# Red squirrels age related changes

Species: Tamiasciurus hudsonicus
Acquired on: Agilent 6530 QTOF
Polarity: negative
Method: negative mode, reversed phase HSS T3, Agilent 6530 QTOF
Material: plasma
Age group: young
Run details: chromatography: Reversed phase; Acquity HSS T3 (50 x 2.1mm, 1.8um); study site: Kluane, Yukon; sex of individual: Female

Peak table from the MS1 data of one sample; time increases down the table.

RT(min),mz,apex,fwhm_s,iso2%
6.69,413.123,2.1e3,4,-
6.72,241.076,4.4e3,9,-
6.72,403.095,2.0e3,8,-
6.74,283.132,5.0e3,6,-
6.74,413.121,3.4e3,9,-
6.75,381.111,3.7e3,10,42
6.79,341.123,3.2e3,5,-
6.83,480.190,2.7e3,4,40
6.83,351.070,2.2e3,7,-
6.85,273.093,3.2e3,7,-
6.88,192.066,8.8e3,6,-
6.98,172.097,7.3e3,7,-
7.04,197.022,2.4e3,101,-
7.04,215.032,2.1e3,26,-
7.05,163.040,9.9e3,11,-
7.07,207.011,4.3e3,6,-
7.07,361.150,1.9e3,15,-
7.09,182.082,4.0e3,5,-
7.13,167.036,1.9e3,6,-
7.17,413.174,4.0e3,5,40
7.17,423.202,2.6e3,4,-
7.18,143.071,5.5e3,7,-
7.19,138.019,1.9e3,5,-
7.21,233.043,3.8e3,9,-
7.21,223.015,2.2e3,8,-
7.22,206.082,4.0e3,9,-
7.24,211.061,4.3e3,7,-
7.25,179.055,1.9e3,116,-
7.27,207.046,2.4e3,10,-
7.27,241.107,1.7e3,7,-
7.31,240.085,3.7e3,6,-
7.32,230.056,1.6e3,7,-
7.35,215.091,1.6e3,7,-
7.38,199.097,3.9e3,7,-
7.54,413.123,5.2e3,8,7
7.54,272.054,1.7e3,7,-
7.55,403.093,2.3e3,8,40
7.58,145.087,3.6e3,6,-
7.60,184.097,4.9e3,6,-
7.61,199.097,3.4e3,7,-
7.65,165.033,7.1e3,10,-
7.66,245.093,4.1e3,7,-
7.69,337.150,6.2e3,5,-
7.71,229.016,1.6e3,7,-
7.71,413.171,3.1e3,5,-
7.71,423.202,2.2e3,5,-
7.74,421.137,5.0e3,4,-
7.74,375.133,3.8e3,3,22
7.75,411.109,2.7e3,5,43
7.77,284.060,2.1e3,6,-
7.78,178.977,2.4e3,218,-
7.78,207.836,2.0e3,113,-
7.78,102.956,1.6e3,113,-
7.80,144.045,2.2e3,4,-
7.81,218.963,2.1e3,10,-
7.81,145.043,7.3e3,5,-
7.81,248.989,5.6e3,7,14
7.85,297.098,2.5e3,6,-
7.86,469.114,5.8e3,5,-
7.86,186.113,3.6e3,6,-
7.87,274.070,4.1e3,6,-
7.87,264.041,2.3e3,6,-
7.88,215.092,3.3e3,7,-
7.89,172.097,3.3e3,5,-
7.89,175.026,2.0e3,7,-
7.91,173.082,6.2e3,7,-
7.93,336.109,1.0e4,6,-
7.99,119.037,8.9e3,7,-
7.99,353.041,2.1e3,6,41
8.01,363.069,4.9e3,6,-
8.01,255.822,2.5e3,84,-
8.04,196.025,3.3e3,8,-
8.04,337.149,2.4e3,7,-
8.04,249.123,1.7e3,6,-
8.09,303.050,2.1e3,4,-
8.09,281.069,2.0e3,3,-
8.10,257.819,2.1e3,102,-
8.10,361.150,1.9e3,6,-
8.11,343.140,7.6e3,10,-
8.11,313.081,4.2e3,6,-
8.11,477.176,3.8e3,5,-
8.11,195.066,3.2e3,6,-
8.11,281.073,1.9e3,4,-
8.12,205.839,2.2e3,114,-
8.15,284.060,1.8e3,5,-
8.16,174.956,5.9e3,217,-
8.19,207.051,2.2e3,42,-
8.21,140.986,3.3e3,220,-
8.21,164.927,1.7e3,74,-
8.31,180.973,2.0e3,119,-
8.32,303.108,9.9e3,32,-
8.36,222.001,1.8e3,12,-
8.37,297.038,6.1e3,8,-
8.38,202.108,5.1e3,8,-
8.39,205.012,1.7e3,12,-
8.40,194.983,2.6e3,12,-
8.43,535.182,4.4e3,4,-
8.44,236.092,4.5e3,6,-
8.44,307.139,4.0e3,6,-
8.45,195.063,4.2e3,6,-
